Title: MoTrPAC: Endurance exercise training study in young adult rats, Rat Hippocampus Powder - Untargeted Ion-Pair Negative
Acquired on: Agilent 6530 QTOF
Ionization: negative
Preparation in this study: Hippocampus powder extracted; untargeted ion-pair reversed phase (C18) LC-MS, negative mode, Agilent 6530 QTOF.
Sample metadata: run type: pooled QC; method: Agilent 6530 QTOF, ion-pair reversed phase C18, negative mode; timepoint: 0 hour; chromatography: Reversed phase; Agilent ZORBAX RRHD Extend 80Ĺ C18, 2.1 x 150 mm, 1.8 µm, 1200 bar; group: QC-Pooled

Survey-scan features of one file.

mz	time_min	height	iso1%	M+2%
456.996	2.63	1.8e3	-	-
510.934	2.63	1.3e3	-	-
480.985	2.65	2.7e3	-	-
374.993	2.65	1.8e3	-	-
558.964	2.65	1.6e3	-	-
538.997	2.65	1.5e3	-	-
692.909	2.65	1.3e3	-	-
474.968	2.67	2.0e3	-	-
392.966	2.67	1.5e3	-	-
576.939	2.67	1.4e3	-	-
720.974	2.67	1.3e3	-	-
598.957	2.68	1.7e3	42	-
592.938	2.73	1.6e3	-	-
574.949	2.81	1.4e3	-	-
129.061	2.98	1.4e3	-	-
381.011	3.13	1.4e3	-	-
216.854	3.15	3.0e3	-	-
498.983	3.15	2.1e3	-	-
118.925	3.18	1.4e3	-	-
422.998	3.21	1.7e3	-	-
141.017	3.53	1.7e3	-	-
443.035	3.56	1.5e3	-	-
639.081	3.60	1.4e3	-	-
535.155	3.63	4.1e3	-	-
100.934	3.65	3.3e3	-	-
351.014	3.68	1.3e3	-	-
315.081	3.70	6.1e3	-	-
201.981	3.70	5.0e3	-	-
267.073	3.70	4.5e3	22	-
216.962	3.70	1.8e3	-	-
184.972	3.71	3.5e3	-	-
415.129	3.71	3.2e3	-	-
617.099	3.71	2.2e3	-	-
347.018	3.71	1.5e3	-	-
516.047	3.73	1.3e3	-	-
349.019	3.75	2.5e3	-	-
165.960	3.75	1.4e3	-	-
128.036	3.76	5.3e3	14	-
227.961	3.76	3.7e3	-	-
346.012	3.76	2.1e3	-	-
332.049	3.76	1.3e3	-	-
202.983	3.80	1.6e3	-	-
99.926	3.83	5.4e3	-	-
478.098	3.85	1.5e3	-	-
436.108	3.86	3.1e3	-	-
337.064	3.88	1.6e3	-	-
515.045	3.90	1.7e3	-	-
353.028	3.93	2.8e3	-	-
537.027	3.93	2.0e3	-	-
359.047	3.93	1.4e3	-	-
700.045	3.93	1.3e3	-	-
538.031	3.93	1.3e3	-	-
1079.940	3.96	1.7e3	-	-
158.939	4.03	5.9e3	-	-
429.137	4.03	1.2e3	-	-
449.151	4.05	1.2e3	-	-
118.926	4.06	1.8e3	-	-
217.003	4.10	1.8e3	-	-
130.944	4.13	1.7e3	-	-
199.851	4.13	1.3e3	-	-
1037.931	4.16	2.8e3	-	-
216.853	4.16	1.7e3	-	-
415.121	4.23	2.6e3	24	-
320.987	4.29	2.5e3	-	-
317.982	4.29	1.5e3	-	-
436.053	4.31	5.0e3	-	-
125.966	4.31	3.6e3	-	-
318.987	4.31	2.3e3	-	-
99.926	4.33	5.4e3	-	-
100.934	4.33	4.3e3	-	-
232.957	4.34	1.7e3	-	-
622.002	4.34	1.6e3	-	-
472.998	4.36	1.7e3	-	-
498.173	4.48	2.2e3	-	-
280.103	4.53	1.5e3	-	-
365.135	4.56	2.3e3	-	-
234.977	4.56	1.4e3	-	-
216.854	4.59	1.4e3	-	-
117.929	4.66	1.4e3	-	-
442.084	4.68	2.2e3	-	-
360.163	4.68	1.8e3	-	-
509.031	4.68	1.7e3	-	-
159.940	4.68	1.4e3	-	-
436.150	4.68	1.3e3	-	-
173.962	4.68	1.2e3	-	-
164.072	4.69	1.8e3	-	-
351.133	4.69	1.6e3	-	-
536.125	4.69	1.3e3	-	-
337.026	4.69	1.3e3	-	-
451.114	4.71	2.6e3	36	-
1038.933	4.71	1.2e3	-	-
173.102	4.73	1.4e3	-	-
118.925	4.74	2.3e3	-	-
652.179	4.78	1.3e3	-	-
620.139	4.86	1.3e3	-	-
201.958	4.86	1.3e3	-	-
796.206	4.88	2.0e3	-	-
802.224	4.88	1.4e3	-	-
634.152	4.89	1.6e3	-	-
601.041	4.91	1.3e3	-	-
605.036	4.93	6.1e3	36	-
428.027	4.93	5.5e3	-	-
975.207	4.93	4.2e3	36	-
383.114	4.93	3.5e3	31	-
645.089	4.93	2.0e3	45	-
997.190	4.94	1.6e3	-	-
871.222	4.96	1.7e3	-	-
627.016	4.96	1.2e3	48	-
569.103	4.98	4.3e3	-	-
291.989	4.98	1.7e3	-	-
660.054	4.99	1.8e3	-	-
488.104	5.01	3.1e3	-	-
603.040	5.03	1.7e3	-	-
217.003	5.09	2.6e3	-	-
130.945	5.09	2.3e3	-	-
425.081	5.16	3.9e3	-	-
426.083	5.18	3.0e3	-	-
365.920	5.19	2.0e3	-	-
234.976	5.21	1.7e3	-	-
529.924	5.21	1.5e3	-	-
274.105	5.21	1.4e3	-	-
447.922	5.21	1.4e3	-	-
891.112	5.24	3.8e3	32	17
531.917	5.24	1.3e3	52	-
544.978	5.26	3.6e3	-	-
467.035	5.26	2.3e3	46	-
543.020	5.26	1.9e3	-	-
141.017	5.28	1.9e3	-	-
913.094	5.29	1.4e3	-	-
560.994	5.29	1.3e3	-	-
558.991	5.33	1.6e3	-	-
333.059	5.36	4.3e3	-	-
557.986	5.36	1.5e3	-	-
603.070	5.38	2.0e3	-	-
491.078	5.38	1.7e3	-	-
481.998	5.39	3.2e3	-	-
345.962	5.39	1.6e3	-	-
527.055	5.39	1.5e3	-	-
634.001	5.39	1.4e3	32	-
461.024	5.41	2.7e3	-	-
621.041	5.41	1.3e3	-	-
1056.031	5.43	2.5e3	39	-
463.024	5.44	3.8e3	27	38
326.987	5.44	2.2e3	-	-
241.012	5.46	3.3e3	-	-
293.049	5.46	2.9e3	-	-
335.980	5.46	2.1e3	-	-
483.030	5.46	1.9e3	-	-
324.986	5.48	1.4e3	-	-
515.058	5.51	1.7e3	-	-
431.057	5.53	3.0e3	-	-
165.041	5.53	1.8e3	-	-
737.039	5.53	1.4e3	-	-
372.964	5.54	4.0e3	24	-
461.987	5.54	3.0e3	-	-
668.992	5.54	1.9e3	-	-
281.081	5.54	1.9e3	-	-
327.058	5.54	1.5e3	-	-
355.041	5.54	1.3e3	-	-
721.069	5.54	1.3e3	-	-
875.047	5.56	4.8e3	35	22
874.042	5.56	3.6e3	-	-
859.078	5.56	3.4e3	23	-
865.092	5.56	3.1e3	-	-
1171.074	5.56	2.8e3	33	41
1149.092	5.56	2.6e3	39	53
1170.068	5.56	2.3e3	-	-
1139.136	5.56	2.3e3	-	-
1133.122	5.56	2.3e3	-	-
645.052	5.56	1.8e3	-	-
1155.105	5.56	1.6e3	-	-
897.030	5.56	1.3e3	-	-
531.990	5.56	1.2e3	-	-
465.066	5.58	6.2e3	21	-
1051.946	5.58	5.9e3	27	-
517.977	5.58	4.9e3	21	-
966.003	5.58	2.1e3	-	-
182.013	5.58	1.8e3	-	-
759.048	5.58	1.5e3	-	-
499.968	5.59	2.6e3	-	-
578.125	5.59	2.3e3	-	-
1122.958	5.59	2.0e3	30	-
795.995	5.59	1.3e3	-	-
469.036	5.61	3.3e3	-	-
417.948	5.61	3.0e3	-	-
449.974	5.61	2.2e3	-	-
222.062	5.61	1.6e3	-	-
435.958	5.63	6.2e3	15	-
595.937	5.63	1.9e3	-	-
447.959	5.63	1.7e3	-	-
347.025	5.64	4.1e3	15	-
444.092	5.64	1.6e3	-	-
369.007	5.64	1.5e3	-	-
399.938	5.64	1.4e3	-	-
365.035	5.64	1.4e3	-	-
596.943	5.64	1.3e3	-	-
142.999	5.66	5.9e3	-	-
189.004	5.68	3.7e3	13	-
251.051	5.68	1.4e3	-	-
89.024	5.68	1.3e3	-	-
99.009	5.69	3.9e3	-	-
523.030	5.69	3.2e3	-	-
262.093	5.69	2.9e3	-	-
690.022	5.69	1.8e3	-	-
117.020	5.69	1.6e3	-	-
146.046	5.69	1.4e3	-	-
112.989	5.71	4.5e3	-	-
111.009	5.71	3.2e3	-	-
175.025	5.71	3.0e3	-	-
598.097	5.71	2.7e3	48	-
645.120	5.71	2.6e3	33	-
59.015	5.71	2.3e3	-	-
584.102	5.71	1.9e3	-	-
738.201	5.73	5.5e3	41	11
141.017	5.73	3.6e3	-	-
782.095	5.73	2.1e3	55	-
107.037	5.73	2.0e3	-	-
521.048	5.73	2.0e3	-	-
538.020	5.73	1.8e3	-	-
472.131	5.73	1.2e3	-	-
1087.324	5.74	5.3e3	50	22
668.101	5.74	3.4e3	-	-
589.107	5.74	2.9e3	-	-
462.033	5.74	2.6e3	-	-
509.156	5.74	2.4e3	32	-
1109.306	5.74	2.2e3	47	-
593.034	5.74	1.6e3	-	-
145.014	5.74	1.5e3	-	-
509.031	5.74	1.4e3	-	-
302.067	5.74	1.3e3	-	-
689.017	5.76	3.2e3	-	-
516.007	5.76	2.1e3	-	-
525.043	5.76	2.0e3	-	-
496.026	5.76	1.9e3	-	-
669.023	5.76	1.5e3	-	-
399.029	5.76	1.5e3	-	-
455.039	5.76	1.4e3	-	-
475.011	5.76	1.4e3	-	-
591.101	5.76	1.3e3	-	-
471.106	5.78	2.2e3	-	-
531.127	5.78	1.5e3	-	-
241.012	5.81	1.6e3	-	-
663.132	5.83	1.4e3	-	-
423.039	5.84	3.3e3	20	-
102.976	5.84	2.8e3	-	-
453.969	5.84	2.0e3	-	-
405.028	5.84	1.7e3	-	-
479.985	5.84	1.4e3	-	-
483.979	5.86	6.0e3	23	-
383.047	5.86	5.1e3	25	-
57.035	5.86	3.3e3	-	-
1023.978	5.86	2.8e3	28	-
441.049	5.86	2.7e3	25	-
196.029	5.86	2.0e3	-	-
497.996	5.86	1.7e3	-	-
553.037	5.87	4.8e3	33	-
391.969	5.87	3.0e3	34	-
522.108	5.87	3.0e3	-	-
592.224	5.87	2.7e3	-	-
1135.333	5.87	2.6e3	44	-
540.119	5.87	2.5e3	-	-
59.015	5.87	1.9e3	-	-
966.000	5.87	1.8e3	-	-
509.047	5.87	1.8e3	-	-
610.235	5.87	1.7e3	-	-
472.131	5.89	2.3e3	-	-
437.975	5.91	5.9e3	20	-
447.959	5.91	5.1e3	-	-
419.964	5.91	4.5e3	-	-
163.025	5.91	4.1e3	-	-
316.035	5.91	3.4e3	-	-
429.059	5.91	3.0e3	-	-
1112.021	5.91	2.1e3	-	-
1130.030	5.91	1.5e3	-	-
296.008	5.92	3.6e3	-	-
759.724	5.92	2.5e3	-	-
1084.027	5.92	2.5e3	-	-
857.701	5.92	2.4e3	-	-
462.978	5.92	1.7e3	-	-
680.045	5.94	6.0e3	13	-
722.989	5.94	6.0e3	22	-
790.654	5.94	4.6e3	-	-
737.742	5.94	4.3e3	-	-
396.000	5.94	3.9e3	-	-
820.966	5.94	2.9e3	23	-
504.053	5.94	2.5e3	-	-
637.771	5.94	2.0e3	-	-
642.773	5.94	1.4e3	-	-
1017.972	5.94	1.3e3	-	-
986.608	5.96	1.8e3	-	-
392.905	5.96	1.5e3	-	-
196.950	5.96	1.4e3	-	-
635.771	5.96	1.3e3	-	-
716.139	5.97	3.0e3	-	-
510.858	5.97	2.7e3	-	-
340.011	5.97	1.6e3	-	-
608.835	5.97	1.4e3	-	-
338.990	5.97	1.3e3	-	-
412.882	5.99	5.3e3	-	-
618.163	5.99	2.9e3	29	-
836.096	5.99	1.8e3	-	-
446.820	5.99	1.3e3	-	-
544.797	5.99	1.3e3	-	-
314.906	6.01	4.4e3	-	-
388.065	6.01	2.9e3	-	-
728.794	6.01	2.5e3	-	-
762.730	6.01	1.5e3	-	-
526.824	6.02	6.0e3	-	-
428.848	6.02	3.6e3	-	-
842.736	6.02	3.4e3	-	-
216.928	6.02	2.0e3	-	-
956.680	6.02	1.4e3	-	-
800.002	6.02	1.4e3	-	-
630.817	6.04	5.9e3	-	-
135.895	6.04	5.2e3	-	-
956.974	6.04	3.0e3	-	-
132.900	6.04	2.7e3	-	-
962.695	6.04	1.5e3	-	-
393.074	6.04	1.3e3	-	-
860.709	6.04	1.3e3	-	-
532.840	6.06	5.5e3	-	-
646.783	6.06	3.4e3	-	-
434.864	6.06	1.7e3	-	-
958.972	6.06	1.7e3	-	-
750.776	6.07	2.3e3	-	-
548.808	6.07	1.5e3	-	-
456.011	6.09	2.4e3	-	-
864.719	6.09	1.7e3	-	-
652.799	6.11	2.0e3	-	-
611.145	6.12	1.5e3	-	-
124.992	6.14	3.0e3	-	-
553.139	6.14	2.2e3	-	-
153.868	6.14	1.9e3	-	-
155.865	6.16	1.4e3	-	-
957.969	6.17	4.6e3	-	-
137.892	6.17	2.1e3	-	-
99.926	6.17	1.4e3	-	-
401.945	6.19	1.4e3	-	-
399.948	6.21	2.0e3	-	-
458.009	6.24	2.3e3	28	-
814.851	6.24	1.4e3	-	-
436.943	6.24	1.3e3	-	-
356.998	6.27	1.6e3	-	-
604.105	6.29	1.8e3	-	-
541.034	6.31	2.6e3	23	-
371.035	6.32	1.4e3	-	-
801.064	6.34	5.2e3	27	11
358.948	6.34	3.1e3	13	-
412.033	6.34	2.4e3	-	-
1061.093	6.34	2.4e3	35	-
152.002	6.34	2.2e3	-	-
921.022	6.34	1.8e3	31	-
899.038	6.34	1.4e3	-	-
476.958	6.36	2.4e3	-	-
758.969	6.36	1.9e3	33	-
856.945	6.36	1.8e3	-	-
378.980	6.36	1.6e3	-	-
736.987	6.36	1.5e3	-	-
1012.980	6.36	1.5e3	-	-
1019.000	6.36	1.5e3	-	-
654.978	6.36	1.3e3	-	-
243.967	6.39	2.4e3	26	-
387.081	6.49	2.7e3	19	-
437.023	6.49	1.4e3	-	-
307.035	6.51	1.8e3	-	-
419.049	6.52	2.7e3	21	-
346.989	6.52	1.7e3	-	-
406.317	6.52	1.5e3	-	-
531.062	6.52	1.3e3	-	-
371.036	6.52	1.3e3	-	-
322.114	6.54	2.8e3	-	-
389.038	6.54	1.6e3	-	-
89.025	6.57	5.4e3	-	-
388.959	6.57	1.6e3	-	-
579.073	6.57	1.4e3	-	-
549.062	6.57	1.3e3	-	-
201.038	6.59	2.1e3	-	-
116.929	6.61	3.9e3	-	-
289.032	6.61	2.8e3	-	-
96.970	6.61	2.3e3	-	-
130.945	6.61	2.0e3	-	-
315.097	6.62	1.7e3	-	-
283.066	6.62	1.7e3	-	-
317.090	6.62	1.3e3	-	-
203.083	6.64	5.3e3	-	-
191.019	6.64	4.3e3	-	-
205.077	6.64	3.1e3	-	-
409.168	6.64	1.6e3	-	-
445.068	6.64	1.5e3	-	-
146.046	6.64	1.3e3	-	-
319.043	6.66	1.7e3	-	-
270.932	6.67	5.6e3	-	-
1037.934	6.67	2.1e3	-	-
455.080	6.67	1.4e3	-	-
550.995	6.67	1.3e3	-	-
346.297	6.67	1.3e3	-	-
259.023	6.69	3.4e3	-	-
453.019	6.69	2.4e3	-	-
678.958	6.69	1.8e3	-	-
399.076	6.69	1.8e3	-	-
